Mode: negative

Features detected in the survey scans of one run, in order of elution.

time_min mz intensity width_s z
8.57 180.853 3.0e0 3 -
8.57 199.804 5.1e0 5 -
8.58 160.839 1.8e1 15 -
8.58 813.530 2.0e0 7 -
8.59 170.833 1.1e1 6 -
8.60 206.967 1.8e1 6 -
8.60 134.990 1.1e1 5 -
8.61 102.948 2.9e1 5 -
8.61 117.928 2.0e1 9 -
8.61 183.011 1.5e1 4 -
8.61 158.921 4.1e0 3 -
8.62 162.835 1.5e1 3 -
8.62 262.853 7.1e0 5 -
8.63 150.902 5.1e0 4 -
8.63 178.977 1.5e1 3 -
8.63 143.982 6.1e0 3 -
8.63 222.831 3.0e0 3 -
8.64 173.867 1.5e1 3 -
8.64 103.916 1.2e1 6 -
8.64 118.929 8.1e0 5 -
8.65 174.870 1.3e1 5 -
8.65 243.868 3.0e0 6 -
8.66 207.833 1.1e1 6 -
8.67 209.832 8.1e0 3 -
8.67 147.887 6.1e0 6 -
8.67 734.529 2.0e0 5 -
8.68 112.983 9.1e0 7 -
8.68 155.888 4.1e0 3 -
8.68 178.834 4.1e0 3 -
8.68 318.976 4.1e0 5 -
8.68 501.267 3.0e0 3 -
8.69 102.946 2.7e1 64 -
8.69 125.923 1.5e1 5 -
8.69 144.922 1.2e1 5 -
8.69 186.887 5.1e0 2 -
8.69 198.872 3.1e0 6 -
8.69 104.925 3.0e0 6 -
8.70 169.894 6.1e0 4 -
8.70 129.866 5.1e0 2 -
8.70 215.873 5.1e0 4 -
